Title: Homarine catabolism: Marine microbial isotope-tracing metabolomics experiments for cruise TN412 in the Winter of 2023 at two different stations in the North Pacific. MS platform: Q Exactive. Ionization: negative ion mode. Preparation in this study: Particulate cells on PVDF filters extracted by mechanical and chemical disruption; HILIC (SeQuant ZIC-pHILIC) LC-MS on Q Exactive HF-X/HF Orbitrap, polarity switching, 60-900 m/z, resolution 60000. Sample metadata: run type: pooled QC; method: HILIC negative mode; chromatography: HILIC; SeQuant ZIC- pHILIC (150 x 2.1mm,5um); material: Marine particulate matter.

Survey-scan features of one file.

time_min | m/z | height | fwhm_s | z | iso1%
8.80 | 80.916 | 3.9e4 | 19 | - | -
8.81 | 123.030 | 6.1e4 | 52 | - | -
8.83 | 215.009 | 5.1e4 | 30 | - | -
8.83 | 165.041 | 4.0e4 | 4 | - | -
8.84 | 87.008 | 5.6e4 | 63 | - | -
8.84 | 153.030 | 3.8e4 | 14 | - | -
8.86 | 180.052 | 1.0e5 | 13 | - | -
8.86 | 148.112 | 5.2e4 | 16 | - | -
8.87 | 61.017 | 2.7e5 | 6 | - | -
8.87 | 107.060 | 5.2e4 | 68 | - | -
8.89 | 64.005 | 5.0e4 | 9 | - | -
8.90 | 189.089 | 6.2e4 | 28 | - | -
8.90 | 253.121 | 4.6e4 | 16 | - | -
8.90 | 175.098 | 4.4e4 | 10 | - | -
8.90 | 96.019 | 4.0e4 | 14 | - | -
8.92 | 121.040 | 3.8e5 | 22 | - | -
8.92 | 108.056 | 3.7e5 | 16 | - | -
8.92 | 202.073 | 3.6e5 | 7 | - | -
8.92 | 200.094 | 3.5e5 | 4 | - | -
8.92 | 149.046 | 3.5e5 | 53 | - | -
8.92 | 93.008 | 3.4e5 | 84 | - | -
8.92 | 179.057 | 3.3e5 | 4 | - | -
8.92 | 160.062 | 3.1e5 | 9 | - | -
8.92 | 119.024 | 3.0e5 | 16 | - | -
8.92 | 116.024 | 3.0e5 | 63 | - | -
8.92 | 173.046 | 2.6e5 | 33 | - | -
8.92 | 190.073 | 2.6e5 | 34 | - | -
8.92 | 187.062 | 2.6e5 | 48 | - | -
8.92 | 84.019 | 2.5e5 | 10 | - | -
8.92 | 184.062 | 2.3e5 | 17 | - | -
8.92 | 216.089 | 2.3e5 | 17 | - | -
8.92 | 225.089 | 2.2e5 | 13 | - | -
8.92 | 90.970 | 2.2e5 | 4 | - | -
8.92 | 98.024 | 2.1e5 | 187 | - | -
8.92 | 191.093 | 2.1e5 | 13 | - | -
8.92 | 178.062 | 2.0e5 | 12 | - | -
8.92 | 185.083 | 2.0e5 | 39 | - | -
8.92 | 117.020 | 1.9e5 | 4 | - | -
8.92 | 165.077 | 1.9e5 | 69 | - | -
8.92 | 113.035 | 1.8e5 | 13 | - | -
8.92 | 166.062 | 1.7e5 | 17 | - | -
8.92 | 158.072 | 1.7e5 | 10 | - | -
8.92 | 94.040 | 1.7e5 | 4 | - | -
8.92 | 104.024 | 1.6e5 | 16 | - | -
8.92 | 203.093 | 1.6e5 | 9 | - | -
8.92 | 164.046 | 1.6e5 | 13 | - | -
8.92 | 176.082 | 1.4e5 | 6 | - | -
8.92 | 196.062 | 1.4e5 | 6 | - | -
8.92 | 141.066 | 1.4e5 | 5 | - | -
8.92 | 214.109 | 1.3e5 | 9 | - | -
8.92 | 150.030 | 1.3e5 | 15 | - | -
8.92 | 139.050 | 1.3e5 | 11 | - | -
8.92 | 94.004 | 1.3e5 | 13 | - | -
8.92 | 239.105 | 1.3e5 | 11 | - | -
8.92 | 169.051 | 1.2e5 | 16 | - | -
8.92 | 123.067 | 1.2e5 | 7 | - | -
8.92 | 143.035 | 1.2e5 | 8 | - | -
8.92 | 215.105 | 1.2e5 | 9 | - | -
8.92 | 138.030 | 1.2e5 | 21 | - | -
8.92 | 140.965 | 1.2e5 | 45 | - | -
8.92 | 192.089 | 1.2e5 | 11 | - | -
8.92 | 72.992 | 1.2e5 | 7 | - | -
8.92 | 158.035 | 1.2e5 | 8 | - | -
8.92 | 159.030 | 1.2e5 | 33 | - | -
8.92 | 230.105 | 1.1e5 | 23 | - | -
8.92 | 176.057 | 1.1e5 | 8 | - | -
8.92 | 108.032 | 1.1e5 | 14 | - | -
8.92 | 201.089 | 1.1e5 | 7 | - | -
8.92 | 227.105 | 1.1e5 | 16 | - | -
8.92 | 218.105 | 1.0e5 | 7 | - | -
8.92 | 151.050 | 1.0e5 | 26 | - | -
8.92 | 139.062 | 9.7e4 | 10 | - | -
8.92 | 223.074 | 9.3e4 | 12 | - | -
8.92 | 172.051 | 8.9e4 | 19 | - | -
8.92 | 149.082 | 8.6e4 | 13 | - | -
8.92 | 126.030 | 8.6e4 | 29 | - | -
8.92 | 232.084 | 8.5e4 | 14 | - | -
8.92 | 119.035 | 8.4e4 | 10 | - | -
8.92 | 252.101 | 8.2e4 | 17 | - | -
8.92 | 217.073 | 8.2e4 | 22 | - | -
8.92 | 240.089 | 7.6e4 | 6 | - | -
8.92 | 244.084 | 7.6e4 | 8 | - | -
8.92 | 215.093 | 7.6e4 | 16 | - | -
8.92 | 220.084 | 7.6e4 | 17 | - | -
8.92 | 187.098 | 7.2e4 | 24 | - | -
8.92 | 197.083 | 7.2e4 | 51 | - | -
8.92 | 199.062 | 7.1e4 | 37 | - | -
8.92 | 170.047 | 7.0e4 | 21 | - | -
8.92 | 257.116 | 6.8e4 | 13 | - | -
8.92 | 149.035 | 6.6e4 | 36 | - | -
8.92 | 96.044 | 6.6e4 | 34 | - | -
8.92 | 164.057 | 6.5e4 | 36 | - | -
8.92 | 246.100 | 6.5e4 | 18 | - | -
8.92 | 176.093 | 6.4e4 | 11 | - | -
8.92 | 203.057 | 6.4e4 | 27 | - | -
8.92 | 215.068 | 5.6e4 | 46 | - | -
8.92 | 226.073 | 5.3e4 | 24 | - | -
8.92 | 192.077 | 5.1e4 | 8 | - | -
8.92 | 155.045 | 4.8e4 | 8 | - | -
8.92 | 181.073 | 4.7e4 | 16 | - | -
